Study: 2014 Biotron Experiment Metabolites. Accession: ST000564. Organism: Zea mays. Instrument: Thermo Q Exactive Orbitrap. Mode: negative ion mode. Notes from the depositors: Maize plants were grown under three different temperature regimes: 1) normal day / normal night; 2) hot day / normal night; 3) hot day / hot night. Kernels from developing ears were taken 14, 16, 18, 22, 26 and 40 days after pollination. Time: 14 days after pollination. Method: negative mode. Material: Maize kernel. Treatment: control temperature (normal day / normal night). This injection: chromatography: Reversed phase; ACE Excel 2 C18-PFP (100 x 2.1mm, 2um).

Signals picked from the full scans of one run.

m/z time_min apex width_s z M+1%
442.9763 1.35 5.9e4 3 - -
78.9576 1.35 5.6e4 5 - -
158.0458 1.35 5.3e4 11 - -
442.0172 1.36 4.3e5 12 1 14
629.1004 1.36 1.0e5 3 - -
189.0336 1.36 7.0e4 4 - -
194.9884 1.36 4.2e4 4 - -
217.0825 1.36 3.1e5 5 1 10
148.0437 1.36 2.3e5 2 - -
232.9386 1.36 1.7e5 19 - -
587.0300 1.36 6.7e4 20 - -
670.0913 1.36 5.5e4 6 - -
133.1734 1.37 1.0e5 3 - -
213.0017 1.37 9.5e4 6 - -
275.0886 1.37 9.1e4 5 - -
132.8541 1.37 8.5e4 5 - -
452.9863 1.37 5.2e4 4 - -
649.1820 1.37 4.3e4 6 - -
132.9743 1.37 1.7e5 8 - -
234.9836 1.37 4.8e4 4 - -
111.0085 1.38 1.3e5 5 - -
194.9412 1.38 9.1e4 17 - -
146.0281 1.38 5.3e4 7 - -
133.0556 1.38 1.4e5 5 - -
332.9816 1.38 1.2e5 14 - -
239.0649 1.38 6.3e4 6 - -
473.1506 1.39 6.4e4 8 - -
222.0803 1.39 6.1e4 5 - -
238.9572 1.39 5.7e4 15 - -
212.9546 1.39 5.5e4 11 - -
350.9513 1.39 4.3e4 7 - -
113.0243 1.39 3.2e5 90 - -
607.1733 1.39 1.6e5 6 1 37
166.9961 1.39 8.5e4 8 - -
797.1849 1.39 5.3e4 5 - -
300.9263 1.39 5.2e4 10 - -
629.1553 1.40 6.6e4 4 - -
356.9689 1.40 4.6e4 9 - -
223.9868 1.40 4.3e4 11 - -
216.9665 1.40 3.6e5 18 - -
563.1448 1.40 1.2e5 4 1 21
502.0584 1.40 7.5e4 16 - -
228.9598 1.40 6.0e4 3 - -
206.9675 1.40 4.4e4 10 - -
587.1447 1.41 1.4e5 5 1 28
128.9596 1.41 9.4e4 33 - -
266.9734 1.41 7.2e4 12 - -
220.0461 1.41 5.2e4 6 - -
232.9022 1.41 4.9e4 20 - -
133.0309 1.42 1.5e5 4 - -
274.9552 1.42 6.0e4 10 - -
111.0085 1.42 1.2e5 2 - -
219.0510 1.42 1.1e5 8 - -
208.9373 1.42 4.6e4 20 - -
133.0503 1.43 4.5e5 9 - -
284.9534 1.43 1.7e5 17 - -
290.9711 1.43 1.5e5 13 - -
127.0038 1.43 6.5e4 15 - -
463.9984 1.43 5.3e4 9 - -
255.0960 1.43 4.9e4 6 - -
187.1084 1.43 2.8e5 8 - -
132.9749 1.43 8.0e4 5 - -
132.9974 1.44 1.8e5 2 - -
142.9984 1.44 4.8e4 7 - -
78.9585 1.45 4.3e4 4 - -
159.0103 1.45 6.7e4 13 - -
171.0299 1.45 5.1e4 9 - -
462.0804 1.46 1.9e5 7 - -
424.9771 1.46 6.7e4 33 - -
352.9412 1.47 6.3e4 11 - -
484.0609 1.48 9.8e4 7 - -
122.0247 1.48 1.2e5 14 - -
630.1114 1.49 8.8e4 9 - -
284.0182 1.49 6.2e4 9 - -
463.0832 1.49 4.4e4 5 - -
216.0306 1.50 3.1e5 10 - -
504.0898 1.50 5.1e4 8 - -
670.1744 1.51 5.9e4 18 - -
293.9739 1.51 5.2e4 7 - -
278.0013 1.52 6.8e4 8 - -
165.0226 1.52 4.5e4 17 - -
186.9295 1.53 6.6e4 28 - -
177.0765 1.53 6.0e4 8 - -
78.9583 1.53 4.7e4 2 - -
111.0085 1.53 1.2e5 5 - -
164.9473 1.54 1.5e5 31 - -
116.0353 1.55 6.3e4 33 - -
305.0115 1.55 5.0e4 14 - -
142.9983 1.56 5.3e4 3 - -
226.9961 1.57 8.4e4 17 - -
126.9794 1.57 8.4e4 28 - -
111.0085 1.58 1.2e5 2 - -
83.0245 1.58 1.0e5 45 - -
243.0620 1.58 1.4e5 9 - -
313.1138 1.60 7.2e4 9 - -
527.9690 1.61 5.3e4 25 - -
226.0333 1.62 6.1e4 13 - -
152.9585 1.62 6.0e4 30 - -
134.0472 1.62 2.8e5 18 - -
201.0376 1.63 1.3e5 11 - -
204.0510 1.63 2.2e5 15 - -
261.0729 1.63 1.1e5 13 - -
200.0564 1.63 5.1e4 13 - -
357.1034 1.64 4.5e5 13 1 16
475.1671 1.64 1.2e5 10 1 26
111.0085 1.64 1.1e5 4 - -
198.8941 1.64 5.2e4 16 - -
304.0606 1.65 2.9e5 18 - -
363.0548 1.65 6.0e4 10 - -
249.0552 1.65 6.0e4 10 - -
425.0914 1.65 1.6e5 11 - -
116.9284 1.65 1.5e5 42 - -
186.0407 1.65 9.5e4 15 - -
445.1564 1.65 7.8e4 5 - -
326.0423 1.65 5.8e4 15 - -
386.0168 1.65 4.6e4 12 - -
308.0811 1.66 1.5e5 18 1 14
220.9394 1.66 7.7e4 21 - -
397.0491 1.66 7.5e4 12 - -
199.9359 1.66 5.0e4 24 - -
311.0979 1.66 1.3e5 13 - -
502.1784 1.66 4.7e4 7 - -
662.1025 1.67 7.9e4 16 1 63
228.0491 1.67 6.4e4 14 - -
337.0777 1.67 6.5e4 10 - -
414.0099 1.67 6.4e4 10 - -
161.0647 1.67 5.5e4 10 - -
427.9818 1.67 5.0e4 10 - -
206.9725 1.67 4.8e4 20 - -
171.9411 1.67 4.5e4 21 - -
308.0717 1.68 4.8e5 18 1 12
390.0294 1.68 2.2e5 17 - -
359.9957 1.68 1.1e5 18 1 16
127.0038 1.68 5.2e4 6 - -
350.0397 1.68 4.3e4 11 - -
404.0425 1.69 1.3e5 19 - -
338.0662 1.69 1.1e5 11 - -
464.0329 1.69 7.9e4 11 - -
440.0362 1.69 6.1e4 18 - -
248.9183 1.69 5.6e4 22 - -
611.1443 1.69 4.4e4 9 - -
653.1408 1.69 2.6e5 10 - -
635.1408 1.69 1.6e5 9 1 32
347.0748 1.69 1.0e5 11 - -
418.0536 1.70 1.8e5 19 - -
458.0161 1.70 1.0e5 15 - -
426.0358 1.70 7.2e4 19 - -
657.1254 1.70 6.8e4 9 - -
344.0321 1.70 6.0e4 18 - -
418.0279 1.70 5.9e4 16 - -
370.0462 1.70 5.4e4 12 - -
613.1595 1.70 1.4e5 9 - -
306.0619 1.70 6.8e4 7 - -
697.1035 1.70 5.9e4 9 - -
329.0621 1.71 2.6e5 17 - -
404.0531 1.71 7.0e4 18 - -
654.1433 1.71 7.0e4 9 - -
266.9237 1.71 5.0e4 19 - -
675.1216 1.71 1.5e5 9 1 24
305.0695 1.71 1.1e5 20 - -
330.0537 1.71 1.1e5 12 - -
111.0085 1.71 1.1e5 3 - -
204.9564 1.71 5.6e4 20 - -
251.0769 1.71 5.4e4 14 - -
384.0319 1.71 5.0e4 18 - -
175.9593 1.72 7.9e4 22 - -
158.9784 1.73 1.2e5 29 1 12
205.0354 1.73 5.6e4 12 - -
188.9331 1.73 5.4e4 17 - -
128.9749 1.73 4.8e4 22 - -
379.0816 1.74 7.3e4 17 - -
215.0329 1.74 1.7e5 19 - -
200.9329 1.74 6.4e4 21 - -
102.9565 1.75 1.8e5 24 - -
217.0483 1.75 6.0e4 20 - -
114.9897 1.75 5.9e4 26 - -
146.9610 1.75 1.3e5 30 - -
142.9984 1.75 6.3e4 4 - -
334.9108 1.75 4.3e4 20 - -
293.0491 1.76 7.7e4 19 - -
445.9800 1.76 5.7e4 9 - -
688.1726 1.76 4.6e4 12 - -
113.9888 1.77 1.5e5 25 - -
164.9272 1.77 1.0e5 23 - -
304.9137 1.77 5.4e4 20 - -
254.9261 1.77 4.4e4 20 - -
164.9569 1.77 4.2e5 28 - -
226.9271 1.77 6.3e4 27 - -
217.0295 1.77 5.8e4 19 - -
189.8890 1.77 5.0e4 31 - -
567.9153 1.78 1.2e5 34 - -
230.9558 1.78 6.8e4 23 - -
246.9447 1.78 6.4e4 20 - -
693.1187 1.78 1.2e5 8 1 29
378.9178 1.78 6.0e4 18 - -
178.9490 1.78 5.0e4 28 - -
110.9697 1.79 3.4e5 32 - -
248.9602 1.79 3.1e5 21 - -
482.0310 1.79 2.5e5 9 1 16
310.9310 1.79 1.4e5 21 - -
